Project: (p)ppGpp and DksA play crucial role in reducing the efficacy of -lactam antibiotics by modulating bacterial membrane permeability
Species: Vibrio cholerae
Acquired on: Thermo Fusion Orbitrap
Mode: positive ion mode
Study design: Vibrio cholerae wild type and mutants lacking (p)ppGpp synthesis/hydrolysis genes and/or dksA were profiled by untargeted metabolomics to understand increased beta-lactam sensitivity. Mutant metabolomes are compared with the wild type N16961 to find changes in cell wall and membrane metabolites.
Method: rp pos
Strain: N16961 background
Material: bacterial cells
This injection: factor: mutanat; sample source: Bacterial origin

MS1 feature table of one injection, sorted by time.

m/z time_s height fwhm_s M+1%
498.1391 247 1.1e4 14 -
468.1020 247 8.4e3 41 -
278.2327 247 6.8e3 85 -
100.1122 247 5.4e3 113 -
129.0659 247 4.1e3 9 -
153.0536 247 3.3e3 14 -
195.1232 249 3.3e4 7 -
664.2309 249 2.1e4 11 -
737.3200 249 1.4e4 5 -
520.1391 249 5.9e3 80 -
115.0386 249 5.4e3 32 -
359.2106 249 4.6e3 9 -
201.1122 249 4.4e3 19 -
99.0442 251 1.0e4 296 -
246.2064 251 7.7e3 12 -
198.0373 251 6.9e3 32 -
173.0808 251 4.1e3 28 -
486.0634 252 1.8e4 7 -
169.1587 252 1.4e4 424 -
508.0453 252 6.3e3 7 -
191.1794 252 4.6e3 30 -
255.1956 252 4.6e3 120 -
81.0530 252 4.3e3 14 -
220.1777 252 2.8e3 7 -
222.1125 254 7.3e3 41 -
117.0547 254 5.2e3 14 -
251.2006 254 3.5e3 23 -
136.0758 254 3.3e3 16 -
590.6703 256 3.0e4 9 38
268.0792 256 2.8e4 5 -
148.9758 256 2.7e4 19 -
141.0911 256 1.4e4 50 -
376.1716 256 1.1e4 9 -
205.0819 256 7.7e3 21 -
430.0886 256 6.1e3 147 -
83.0493 256 3.3e3 12 -
351.0412 258 1.7e4 12 -
227.0639 258 1.2e4 28 -
444.0671 258 8.7e3 11 -
183.1014 258 8.4e3 14 -
171.1016 258 7.2e3 43 -
190.0710 258 4.8e3 25 -
404.6823 260 1.8e4 5 -
208.1332 260 1.2e4 19 -
185.0058 260 4.0e3 25 -
635.6281 261 2.7e4 7 -
620.6485 261 2.3e4 9 -
631.6392 261 1.5e4 5 -
657.6102 261 6.8e3 12 -
126.0551 261 6.1e3 188 -
197.1173 261 3.2e3 12 -
464.1306 263 4.9e3 18 -
218.2196 263 3.8e3 14 -
164.9801 263 3.4e3 14 -
376.6460 265 9.3e3 9 -
192.1383 265 7.4e3 25 -
586.1884 267 2.4e4 14 42
128.1071 267 5.5e3 83 -
205.1223 267 5.4e3 16 -
162.9914 268 2.9e4 7 -
448.0866 268 1.6e4 9 -
405.1246 268 9.3e3 130 -
265.2527 268 6.6e3 216 -
196.0029 268 4.2e3 25 -
215.1391 268 4.2e3 9 -
123.0441 268 4.0e3 16 -
100.0758 270 1.6e4 28 -
345.0752 270 1.1e4 7 -
241.9541 270 4.2e3 23 -
211.1330 270 3.8e3 25 -
212.0529 272 1.6e4 28 -
381.6383 272 1.5e4 7 -
238.0790 272 7.0e3 275 -
392.2879 272 4.5e3 18 -
179.1055 272 3.9e3 16 -
136.0757 272 3.6e3 12 -
768.1228 274 1.3e4 18 -
227.1643 274 4.7e3 12 -
74.0683 274 4.3e3 11 -
404.6824 275 2.6e4 7 -
452.1335 275 1.3e4 9 -
72.0446 275 8.7e3 206 -
131.0704 275 6.3e3 158 -
110.1046 275 6.2e3 48 -
277.2487 275 4.3e3 16 -
449.1218 275 4.0e3 19 -
135.1169 277 2.4e4 310 -
115.0386 277 5.1e3 14 -
123.0034 277 4.9e3 28 -
241.1799 277 4.8e3 25 -
172.1414 277 4.8e3 16 -
428.3818 277 3.8e3 34 -
161.0122 279 9.6e3 271 -
359.2106 279 6.0e3 16 -
161.0961 279 5.4e3 23 -
116.0166 279 5.1e3 23 -
217.0319 279 3.7e3 12 -
148.9758 281 3.0e4 25 -
748.2535 281 1.2e4 7 -
241.2049 281 5.8e3 48 -
